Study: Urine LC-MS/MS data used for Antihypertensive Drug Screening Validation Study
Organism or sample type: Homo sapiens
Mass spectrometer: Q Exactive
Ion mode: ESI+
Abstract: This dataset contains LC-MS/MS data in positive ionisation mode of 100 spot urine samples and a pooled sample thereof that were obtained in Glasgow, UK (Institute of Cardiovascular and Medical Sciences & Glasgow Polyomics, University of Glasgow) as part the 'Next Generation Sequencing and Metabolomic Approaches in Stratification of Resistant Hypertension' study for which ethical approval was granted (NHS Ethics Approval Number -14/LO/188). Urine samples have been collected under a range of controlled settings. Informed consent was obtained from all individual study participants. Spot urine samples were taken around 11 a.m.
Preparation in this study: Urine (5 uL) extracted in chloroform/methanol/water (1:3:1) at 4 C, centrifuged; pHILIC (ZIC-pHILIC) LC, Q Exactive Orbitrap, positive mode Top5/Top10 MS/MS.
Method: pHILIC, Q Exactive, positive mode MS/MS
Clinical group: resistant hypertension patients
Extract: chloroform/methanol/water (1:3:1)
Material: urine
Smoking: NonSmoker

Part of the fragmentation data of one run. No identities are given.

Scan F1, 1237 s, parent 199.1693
53.002:9 | 55.054:16 | 68.067:1 | 69.070:100 | 71.049:3 | 74.096:2 | 83.085:3 | 88.042:1 | 88.901:1 | 111.116:79 | 156.065:2

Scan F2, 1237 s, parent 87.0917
53.039:13 | 58.066:7 | 70.065:100 | 87.092:15

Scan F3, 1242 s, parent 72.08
53.039:1 | 55.055:30 | 56.050:2 | 57.058:16 | 62.914:1 | 72.081:100

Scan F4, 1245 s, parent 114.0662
70.065:1 | 86.060:2 | 86.071:11 | 104.082:2 | 114.066:100

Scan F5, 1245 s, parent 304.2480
53.002:6 | 55.054:10 | 69.070:73 | 83.085:4 | 111.116:100 | 199.169:14

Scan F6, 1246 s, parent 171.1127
54.072:2 | 55.055:9 | 57.058:10 | 58.065:2 | 72.045:21 | 84.081:8 | 89.071:10 | 108.080:8 | 111.092:14 | 125.108:100 | 154.087:3 | 171.113:90

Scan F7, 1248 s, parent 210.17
54.958:4 | 59.049:100 | 91.122:4 | 117.092:25 | 128.953:16 | 193.145:5

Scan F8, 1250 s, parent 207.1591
55.055:13 | 57.070:29 | 65.004:5 | 89.060:100 | 101.096:9 | 117.925:6 | 133.086:10 | 151.096:12 | 170.906:7

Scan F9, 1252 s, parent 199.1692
53.003:8 | 55.055:14 | 57.070:1 | 69.070:100 | 71.049:3 | 83.085:2 | 111.116:70 | 158.155:2 | 162.874:1 | 171.088:1 | 181.071:1 | 190.180:1

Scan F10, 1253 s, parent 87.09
53.039:12 | 58.066:6 | 70.065:100 | 87.092:12

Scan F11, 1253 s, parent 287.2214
53.003:12 | 55.054:16 | 69.070:97 | 74.909:3 | 83.085:3 | 111.116:100 | 199.169:6

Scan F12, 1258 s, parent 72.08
55.055:28 | 56.050:1 | 57.058:14 | 58.058:1 | 72.081:100

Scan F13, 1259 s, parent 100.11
55.055:34 | 58.029:4 | 72.081:28 | 83.085:5 | 100.112:100

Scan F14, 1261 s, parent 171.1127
55.055:9 | 57.058:4 | 58.065:2 | 68.050:3 | 72.044:22 | 84.081:9 | 89.071:11 | 97.921:2 | 108.081:14 | 111.092:16 | 125.107:100 | 126.092:3 | 154.087:4 | 171.113:87

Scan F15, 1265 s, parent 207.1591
55.055:13 | 57.070:40 | 89.060:100 | 101.096:7 | 107.070:5 | 112.877:6 | 116.870:6 | 133.086:12 | 151.096:7

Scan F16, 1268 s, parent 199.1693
53.003:8 | 53.039:1 | 55.055:14 | 57.070:1 | 67.054:1 | 69.070:100 | 71.049:2 | 83.086:5 | 111.116:73 | 158.155:1 | 171.088:1 | 181.071:2

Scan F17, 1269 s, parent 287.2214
53.003:13 | 55.055:18 | 59.900:2 | 68.884:2 | 69.070:98 | 71.049:2 | 78.873:2 | 111.117:100 | 119.842:2 | 145.134:3 | 146.999:3 | 280.031:3

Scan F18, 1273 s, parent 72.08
53.039:1 | 55.055:31 | 56.050:1 | 57.057:17 | 72.081:100

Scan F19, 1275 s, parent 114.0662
59.912:1 | 86.060:1 | 86.071:10 | 104.081:1 | 114.066:100

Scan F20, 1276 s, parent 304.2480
53.002:5 | 55.054:9 | 69.070:73 | 71.049:2 | 83.086:2 | 111.116:100 | 199.168:12

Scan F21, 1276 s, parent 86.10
51.005:2 | 58.066:3 | 69.070:23 | 71.061:3 | 86.096:100

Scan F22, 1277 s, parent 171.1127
53.039:2 | 55.041:2 | 55.054:9 | 56.050:2 | 57.057:10 | 65.054:2 | 72.044:18 | 83.085:3 | 84.081:10 | 89.071:10 | 100.112:2 | 101.886:2 | 108.081:14 | 111.092:17 | 125.108:100 | 142.087:3 | 171.113:78

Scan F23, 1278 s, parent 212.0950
53.002:2 | 58.065:12 | 59.050:3 | 72.081:12 | 88.076:4 | 90.091:8 | 123.011:13 | 168.068:4 | 212.096:100

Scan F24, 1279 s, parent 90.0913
55.055:4 | 56.058:2 | 57.058:2 | 70.065:10 | 72.081:100 | 73.084:8 | 90.091:49

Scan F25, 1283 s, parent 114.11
72.044:14 | 86.071:100

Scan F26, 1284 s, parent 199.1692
53.002:8 | 55.054:15 | 69.070:100 | 71.049:2 | 83.086:4 | 111.116:68 | 171.088:2

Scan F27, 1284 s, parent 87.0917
53.039:14 | 58.065:8 | 70.065:100 | 87.092:17

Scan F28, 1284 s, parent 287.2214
53.002:10 | 55.054:15 | 57.070:2 | 69.070:92 | 71.049:3 | 82.096:2 | 111.116:100 | 128.146:2

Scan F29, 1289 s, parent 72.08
53.039:1 | 55.055:32 | 56.050:1 | 57.057:16 | 72.081:100

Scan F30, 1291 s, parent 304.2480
53.003:6 | 55.054:11 | 69.070:74 | 83.086:2 | 111.116:100 | 199.169:13
